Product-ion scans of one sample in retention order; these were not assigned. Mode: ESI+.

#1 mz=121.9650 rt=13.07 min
121.920 4
121.966 100
122.074 3
122.096 5

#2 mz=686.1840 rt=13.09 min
207.032 16
223.062 68
225.043 100
226.044 17
266.998 17
281.050 19
283.030 16
285.007 28
297.082 26
299.061 89
300.064 20
355.070 68
356.070 23
359.030 30
371.101 67
372.111 16
373.082 16
686.190 23

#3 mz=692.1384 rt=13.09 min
209.028 6
223.066 12
225.038 17
227.038 15
297.077 6
299.055 7
300.063 13
301.064 9
302.060 5
356.073 7
357.075 9
358.074 7
371.105 9
373.095 6
431.086 8
688.470 7
689.438 5
692.137 100

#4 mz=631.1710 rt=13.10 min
223.058 7
223.082 7
224.063 6
225.062 7
226.046 12
227.048 7
282.057 6
286.005 6
287.010 6
299.058 8
300.065 9
301.056 13
355.071 12
357.066 7
371.098 14
373.095 8
374.106 6
631.172 100

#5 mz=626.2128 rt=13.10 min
223.063 87
225.041 100
226.046 21
267.000 20
281.049 19
283.031 15
285.009 63
286.013 15
297.083 30
299.061 97
300.061 37
301.061 25
355.073 94
356.068 17
359.030 24
371.099 78
372.102 24
373.096 22

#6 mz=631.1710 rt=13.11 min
223.064 5
224.062 4
225.057 6
227.036 3
283.032 3
285.009 3
286.010 4
298.085 3
299.078 3
300.063 3
301.062 6
355.069 4
357.066 8
371.103 7
372.096 4
373.099 10
447.118 4
631.172 100

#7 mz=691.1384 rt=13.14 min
207.033 5
223.062 6
225.044 17
226.043 8
285.011 6
297.085 6
298.081 6
299.058 10
300.069 6
301.060 7
355.068 9
356.068 9
357.072 9
371.100 5
372.108 8
373.096 13
431.080 6
691.137 100

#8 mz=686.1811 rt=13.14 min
223.065 74
224.063 17
225.043 73
226.041 17
266.999 22
281.052 29
283.027 21
285.011 49
297.085 29
299.061 100
300.067 25
355.068 99
356.067 17
357.075 16
371.098 84
372.101 39
373.095 33
429.087 21

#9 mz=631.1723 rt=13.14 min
91.056 14
93.049 22
207.035 15
225.040 21
240.243 16
268.988 19
286.022 17
287.008 15
299.048 16
344.787 16
356.070 17
359.062 20
373.095 30
373.240 21
431.077 16
508.399 16
534.352 14
631.167 100

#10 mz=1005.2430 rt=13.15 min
149.043 20
230.997 8
268.985 8
281.101 10
285.015 10
300.060 16
301.051 8
345.002 11
355.066 7
357.071 13
360.003 9
429.121 9
430.092 10
446.118 20
447.113 7
448.122 8
1003.245 92
1005.247 100

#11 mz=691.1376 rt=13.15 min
223.065 7
225.046 8
227.040 6
285.007 5
297.083 7
298.081 6
299.062 9
300.061 7
301.064 8
356.073 7
357.070 10
358.062 6
371.100 12
372.107 7
373.098 16
430.089 5
688.186 9
691.137 100

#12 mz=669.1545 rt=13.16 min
91.055 20
223.063 35
224.064 26
226.051 18
227.020 20
266.994 22
267.023 20
281.049 56
285.006 48
297.082 24
299.059 100
300.061 46
355.073 95
356.077 33
359.029 26
371.101 71
372.104 22
373.078 17

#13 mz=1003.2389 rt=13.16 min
167.053 25
209.024 16
213.009 15
225.048 14
268.986 15
285.015 25
286.011 16
299.060 28
324.811 13
355.057 25
359.033 54
371.102 38
432.091 21
445.125 13
446.109 12
447.116 20
1000.534 19
1003.235 100

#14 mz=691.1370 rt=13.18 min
190.906 5
223.062 12
224.065 5
225.044 16
226.043 4
283.046 5
297.082 7
299.064 25
300.077 6
301.082 4
310.306 4
355.064 12
356.069 6
373.103 8
429.088 5
687.469 5
689.473 5
691.139 100

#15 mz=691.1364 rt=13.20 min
101.069 7
225.054 7
279.972 7
282.281 8
297.081 19
298.079 8
299.057 12
299.085 9
300.055 9
301.043 9
310.311 9
356.068 7
371.103 16
373.079 6
688.167 14
688.350 10
688.471 8
691.139 100

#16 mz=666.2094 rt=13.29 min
136.059 25
223.059 58
225.042 96
226.054 22
281.053 31
285.001 34
297.081 22
299.063 88
301.064 29
355.064 36
371.106 24
633.147 25
634.159 31
635.142 26
649.176 100
650.182 48
651.158 34
666.207 85

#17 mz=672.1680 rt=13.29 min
165.969 10
191.902 8
223.059 10
225.042 21
225.166 10
226.045 15
228.171 8
299.065 11
301.067 11
302.057 11
355.081 8
477.809 9
541.495 9
652.202 17
669.211 11
669.462 15
670.215 9
672.165 100

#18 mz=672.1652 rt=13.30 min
95.045 8
207.035 7
217.003 8
225.037 18
225.059 9
267.005 12
284.031 7
285.012 14
297.089 7
301.055 14
301.339 8
432.093 7
623.029 7
653.179 13
669.204 9
669.385 7
670.216 7
672.163 100

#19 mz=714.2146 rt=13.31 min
147.064 26
149.040 21
167.056 31
225.038 26
240.094 16
268.978 16
281.048 14
285.012 30
286.005 16
299.064 43
341.004 26
355.070 27
359.031 62
429.089 100
430.094 87
431.085 31
497.294 21
651.160 16

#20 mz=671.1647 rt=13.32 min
169.025 8
207.042 11
225.031 13
226.037 12
227.139 8
261.080 8
267.001 8
282.045 9
283.048 14
285.010 14
294.993 7
355.075 8
356.073 9
375.074 11
430.082 7
477.017 8
491.572 9
671.168 100

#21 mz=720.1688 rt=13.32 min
189.077 15
214.158 14
216.013 16
225.040 23
239.089 18
249.195 14
283.050 15
355.074 21
361.013 33
362.026 64
382.842 15
429.082 24
430.090 15
430.297 16
441.230 15
507.206 18
596.522 15
720.173 100

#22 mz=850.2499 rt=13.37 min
223.063 36
225.044 55
266.999 15
281.051 23
285.010 45
299.061 71
300.062 21
355.068 93
356.068 19
357.070 22
359.028 46
360.028 18
371.099 100
372.100 30
373.092 15
429.082 27
445.120 25
446.122 16

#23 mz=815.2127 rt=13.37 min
149.044 15
225.043 24
226.043 19
239.094 86
267.000 17
281.050 18
285.009 28
299.061 93
300.062 30
301.060 18
344.973 34
355.072 100
356.081 34
357.067 25
359.031 31
415.040 20
418.989 16
429.072 15

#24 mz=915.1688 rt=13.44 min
212.913 11
225.038 13
245.933 14
285.007 14
299.051 13
319.932 12
321.948 14
355.069 12
356.074 12
400.986 12
403.962 12
418.995 19
579.107 20
580.100 21
582.101 20
655.097 12
789.980 22
915.172 100

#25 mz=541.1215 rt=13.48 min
149.042 2
193.078 2
299.065 5
300.066 6
301.063 5
302.059 2
339.248 2
347.971 3
361.020 4
417.034 3
418.026 3
505.104 10
506.113 4
521.135 3
538.028 2
539.161 2
539.282 2
541.122 100

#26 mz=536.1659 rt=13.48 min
167.054 16
239.092 15
248.985 14
267.002 13
281.051 18
283.031 26
299.060 100
300.064 23
301.065 20
326.967 13
344.974 33
359.026 17
415.039 30
503.103 24
504.110 26
519.138 18
521.131 17
536.164 19

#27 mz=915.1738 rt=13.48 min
179.955 11
185.944 16
217.965 10
224.069 18
225.034 16
284.811 10
299.934 25
355.967 13
362.878 11
386.768 12
403.872 11
416.996 11
443.821 11
581.106 13
654.127 11
677.938 10
737.507 12
915.175 100

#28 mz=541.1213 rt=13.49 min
167.053 1
227.039 1
282.052 1
299.062 4
300.061 2
301.062 6
302.065 1
346.976 2
361.033 2
417.027 1
505.104 4
506.109 2
521.139 3
522.136 2
536.173 1
538.165 2
538.543 1
541.121 100

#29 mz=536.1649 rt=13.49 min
149.043 12
167.053 23
225.040 9
239.094 8
281.052 16
283.031 13
299.062 100
300.064 23
301.060 11
344.976 18
345.974 9
415.035 20
503.110 21
504.111 8
505.108 8
519.142 18
520.140 12
536.161 8

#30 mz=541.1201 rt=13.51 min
167.057 1
239.092 1
283.047 1
299.060 3
300.059 1
301.057 3
302.060 1
346.978 1
505.111 2
506.105 1
519.137 1
521.137 2
522.138 1
536.164 1
537.159 1
538.159 2
539.158 1
541.120 100

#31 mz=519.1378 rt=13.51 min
149.045 23
167.055 28
225.042 15
239.093 16
265.020 8
266.998 13
281.051 17
283.027 6
299.062 100
300.062 34
301.063 24
344.974 20
346.971 8
359.029 16
415.034 28
416.037 14
503.104 16
504.109 12

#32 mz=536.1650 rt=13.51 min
149.045 11
167.054 23
225.043 16
239.094 10
281.050 17
283.030 10
299.062 100
300.061 38
301.060 10
344.974 32
359.026 11
415.037 19
503.106 29
504.107 9
519.141 16
520.152 10
521.130 11
536.158 10

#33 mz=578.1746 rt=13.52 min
91.056 12
149.041 18
167.055 48
190.902 9
225.045 12
239.097 12
281.052 22
283.043 13
285.010 11
299.060 100
300.061 27
301.057 20
344.980 16
359.019 9
415.042 18
503.116 37
519.146 14
521.142 13

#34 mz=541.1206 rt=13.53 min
149.043 1
167.050 1
240.095 1
299.062 1
300.061 2
301.056 3
303.059 1
417.031 1
505.103 2
506.106 1
507.103 1
521.134 1
523.137 1
538.159 1
539.166 1
541.120 100

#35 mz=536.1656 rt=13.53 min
167.054 24
168.053 10
225.043 17
266.999 12
281.051 17
283.035 13
299.062 100
300.060 27
301.055 15
344.979 28
359.030 12
415.041 14
416.040 11
503.104 28
504.106 21
505.105 16
519.143 15
536.163 15

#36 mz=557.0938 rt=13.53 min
87.975 9
211.093 9
215.789 5
295.196 4
321.115 12
368.989 6
387.919 6
554.282 8
557.098 100

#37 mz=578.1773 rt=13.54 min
149.043 14
167.053 25
215.995 11
223.067 11
239.086 12
285.009 12
299.059 100
300.034 12
341.937 10
344.973 13
359.076 14
415.033 27
503.104 45
505.103 15
519.131 19
520.140 18
521.135 12
575.493 11

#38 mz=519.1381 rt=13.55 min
149.044 10
151.043 6
167.055 27
223.065 10
239.096 17
281.050 18
299.062 100
300.064 30
301.060 26
327.952 7
344.976 17
346.973 7
359.025 19
415.037 30
416.036 8
503.111 35
504.115 16
506.114 6

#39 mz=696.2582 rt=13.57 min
209.009 22
223.064 16
225.044 100
226.044 20
227.020 10
227.045 10
266.998 18
281.055 11
283.039 10
285.009 15
291.116 30
299.063 33
355.073 13
357.072 10
359.027 17
371.100 16
372.099 10
696.259 25

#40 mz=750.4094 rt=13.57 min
199.032 6
204.071 6
226.016 5
317.876 6
331.143 7
333.063 6
353.182 8
387.212 14
431.115 7
447.153 11
489.164 8
653.332 7
678.311 6
693.341 9
709.383 100
710.383 39
711.377 33
712.365 8

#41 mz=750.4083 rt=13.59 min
83.058 6
234.134 5
269.097 5
301.013 10
366.936 5
387.202 7
472.156 5
487.178 10
489.183 7
505.197 6
653.327 9
693.349 21
694.364 5
695.339 11
709.381 100
710.384 30
711.380 53
712.377 13

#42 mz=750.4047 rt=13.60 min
175.114 5
219.091 9
255.043 4
317.033 4
331.145 5
333.067 7
431.127 4
471.150 7
472.160 4
487.175 8
655.303 4
693.358 15
694.357 7
695.346 5
709.379 100
710.382 40
711.382 50
712.373 13

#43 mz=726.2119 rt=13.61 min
149.042 37
167.053 57
180.987 15
207.032 15
225.043 28
239.095 23
273.872 15
299.061 23
300.055 17
324.986 13
341.012 15
355.060 38
359.029 48
360.023 32
361.033 13
429.085 100
430.099 29
431.079 34

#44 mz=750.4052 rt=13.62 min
219.097 2
333.069 2
387.206 3
431.117 2
471.151 4
472.151 3
487.178 3
489.169 2
521.224 2
653.320 2
693.347 16
694.355 5
695.348 5
709.383 100
710.385 35
711.381 45
712.385 14
713.389 3

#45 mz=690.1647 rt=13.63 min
149.042 27
225.041 69
226.043 30
227.040 28
240.097 30
285.009 36
356.070 30
357.070 47
358.066 28
359.030 29
361.027 37
362.024 36
430.087 32
431.085 43
432.084 63
687.199 100
688.201 44
690.162 69

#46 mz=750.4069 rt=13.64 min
219.090 2
331.145 3
333.067 2
387.208 3
471.155 2
487.182 2
489.184 3
693.349 8
694.359 4
695.354 4
709.381 100
710.383 37
711.379 43
712.383 13
713.385 2

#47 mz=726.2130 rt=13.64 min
167.046 12
225.040 20
239.097 24
268.978 9
281.052 15
283.024 9
326.961 9
341.016 11
342.998 16
355.068 56
356.073 10
359.025 33
360.019 19
400.981 8
401.982 8
429.090 100
430.091 50
431.087 44

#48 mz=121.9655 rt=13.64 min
94.062 4
121.965 100

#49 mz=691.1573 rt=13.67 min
75.043 30
151.047 20
225.043 41
227.040 62
239.096 20
241.093 49
286.014 24
360.034 23
361.030 46
362.026 22
404.965 24
420.994 23
422.995 26
431.084 58
433.078 25
688.200 66
689.159 100
691.163 69

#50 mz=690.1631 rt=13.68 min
225.042 69
227.040 43
239.095 83
241.092 32
299.059 42
356.069 35
357.064 53
359.027 34
360.030 34
361.023 64
362.022 32
429.086 30
430.089 56
431.084 100
432.090 57
687.203 57
688.195 32
690.161 46

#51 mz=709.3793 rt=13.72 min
177.119 14
211.129 11
257.924 9
305.156 9
343.206 8
349.099 9
419.001 20
506.209 9
508.187 10
536.985 10
542.353 11
648.780 9
677.308 11
693.352 17
694.339 11
695.361 13
706.140 13
709.377 100

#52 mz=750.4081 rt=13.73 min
219.092 3
331.145 3
471.151 2
487.181 2
693.349 11
694.350 5
695.347 5
709.380 100
710.384 41
711.380 50
712.382 17
713.383 3

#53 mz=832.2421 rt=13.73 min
167.054 30
207.032 16
225.041 17
226.037 13
239.096 57
281.052 19
283.033 17
285.005 13
287.002 13
299.062 61
300.066 18
344.976 28
355.071 100
356.069 32
359.027 28
415.030 15
429.089 38
832.241 49

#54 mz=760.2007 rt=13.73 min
207.033 29
223.061 47
225.042 100
281.051 53
285.008 67
286.007 32
297.080 30
299.065 100
300.062 42
355.068 52
356.068 33
357.072 32
359.027 55
361.027 33
371.097 95
373.090 32
445.119 34
760.192 66

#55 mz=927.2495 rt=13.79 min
91.055 22
223.067 25
225.042 26
266.994 24
284.027 21
287.000 18
299.067 17
304.033 17
356.069 23
359.018 29
371.092 22
372.110 34
373.099 27
374.110 26
446.117 18
923.012 100
924.032 22
927.249 77

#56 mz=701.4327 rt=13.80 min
167.054 4
223.063 11
225.041 12
268.981 3
285.007 6
297.081 6
298.071 3
299.060 11
300.060 8
355.072 7
371.102 19
373.086 5
445.123 4
447.120 8
645.368 100
646.372 46
647.387 9
701.432 7

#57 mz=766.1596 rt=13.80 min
207.032 10
209.030 10
223.066 20
225.042 27
285.020 11
286.008 11
287.005 12
299.060 45
300.058 11
301.059 36
355.077 19
356.075 12
357.068 10
359.024 15
371.105 13
373.092 11
763.208 17
766.151 100

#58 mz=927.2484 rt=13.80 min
225.065 9
266.999 10
268.994 19
299.066 37
300.061 13
302.061 12
355.073 17
356.067 21
357.066 16
359.043 11
371.096 17
372.099 11
429.087 9
430.085 11
445.105 9
923.014 34
924.006 17
927.247 100

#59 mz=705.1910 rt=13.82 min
223.062 17
225.040 14
285.008 8
286.015 12
297.082 9
299.063 21
301.056 10
355.069 11
356.069 12
357.073 20
371.105 13
372.099 17
373.100 16
447.122 14
645.367 71
646.372 34
647.377 11
705.189 100

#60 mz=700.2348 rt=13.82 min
223.064 25
225.042 61
267.000 17
281.052 20
285.010 45
297.079 16
299.063 44
300.058 19
301.058 15
355.066 21
356.072 23
359.028 18
371.101 69
372.100 24
373.094 14
445.121 22
645.370 100
646.373 31

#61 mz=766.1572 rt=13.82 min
223.064 14
225.045 40
227.042 14
267.002 13
285.011 12
286.010 14
299.063 27
301.052 21
355.074 14
356.075 27
357.070 22
361.027 17
373.098 12
447.115 13
705.201 25
763.206 16
764.176 13
766.165 100

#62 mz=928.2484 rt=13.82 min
224.067 19
283.035 18
285.010 26
299.064 22
300.060 24
301.055 23
355.066 33
359.020 26
371.101 22
372.096 30
373.090 29
431.086 22
447.108 18
533.013 17
706.228 36
923.628 19
926.160 17
928.240 100

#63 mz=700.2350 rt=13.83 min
223.065 27
225.041 28
283.028 12
285.011 26
297.084 25
299.061 45
300.067 13
355.071 46
356.067 20
359.027 18
371.100 100
372.101 34
373.100 22
429.087 15
445.121 50
446.118 16
447.119 15
645.369 32

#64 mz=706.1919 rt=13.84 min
167.057 10
267.002 11
283.034 8
285.005 7
287.011 8
299.064 12
300.068 14
301.066 12
355.069 7
357.070 20
371.103 11
372.102 13
373.099 17
374.104 10
447.130 8
646.369 13
647.376 11
706.194 100

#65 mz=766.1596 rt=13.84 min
161.025 8
178.997 8
227.038 12
285.011 13
299.069 9
301.062 12
355.068 17
360.030 8
372.101 18
373.103 22
705.187 38
706.201 14
721.070 10
763.006 8
763.195 8
763.484 10
763.525 11
766.162 100

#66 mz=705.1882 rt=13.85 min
223.065 5
225.041 8
299.061 13
301.059 5
355.075 9
356.070 6
357.070 4
371.094 9
372.102 14
373.097 13
374.099 4
431.086 5
446.118 7
447.117 9
448.114 5
645.361 7
646.359 6
705.189 100

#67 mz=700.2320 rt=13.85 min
223.064 28
224.066 18
225.042 64
227.022 18
267.002 30
268.987 21
281.054 34
285.010 100
299.065 59
301.058 16
355.066 75
356.075 28
359.031 40
371.104 65
372.096 20
373.099 34
445.127 28
645.374 17

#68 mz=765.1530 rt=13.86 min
149.048 12
209.010 11
223.062 39
224.058 18
225.041 26
226.046 9
227.020 10
285.004 14
287.001 16
297.087 18
299.066 24
300.062 17
355.062 30
357.068 28
372.082 11
372.105 15
373.097 28
765.157 100

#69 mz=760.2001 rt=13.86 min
207.039 17
223.062 47
224.065 18
225.044 99
226.044 30
283.030 19
285.011 58
286.013 23
297.080 19
299.058 74
301.060 17
355.069 100
356.075 25
371.102 48
372.096 30
373.097 25
429.089 35
445.105 24

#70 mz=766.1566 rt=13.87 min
224.055 6
225.041 9
226.045 5
227.040 8
287.018 6
299.062 11
300.077 5
355.068 6
356.068 10
357.068 16
358.064 6
371.099 14
372.100 9
373.100 14
763.194 5
763.482 6
764.185 7
766.156 100

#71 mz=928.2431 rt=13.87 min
111.051 15
167.054 15
224.064 15
225.042 19
227.045 23
229.019 15
239.104 23
283.043 15
285.019 35
299.064 29
300.047 17
355.064 21
357.066 18
371.103 40
373.099 27
375.098 15
445.118 20
928.248 100

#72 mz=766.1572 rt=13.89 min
91.057 11
223.061 15
224.062 21
225.043 18
287.009 12
298.093 10
299.061 16
300.059 13
301.052 10
355.067 23
356.070 10
359.079 9
371.105 14
373.083 10
373.107 16
374.097 14
763.215 9
766.160 100

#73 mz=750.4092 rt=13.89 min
207.033 7
219.094 12
281.072 6
316.006 9
334.028 6
387.204 11
447.158 6
471.152 14
473.142 6
536.157 7
638.277 10
693.303 7
693.353 8
709.379 100
710.385 19
711.383 58
712.381 25
712.539 6

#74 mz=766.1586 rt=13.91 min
192.994 7
223.064 14
225.045 20
226.046 8
285.003 8
297.080 6
298.094 8
299.065 15
300.064 15
355.069 9
357.062 10
371.100 21
372.104 11
373.098 20
745.491 6
763.472 7
764.505 10
766.163 100

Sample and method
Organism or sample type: Citrus sinensis
Instrument: maXis 4G
Extract: ethanol
Material: leaf
Strain: Valencia orange
Project: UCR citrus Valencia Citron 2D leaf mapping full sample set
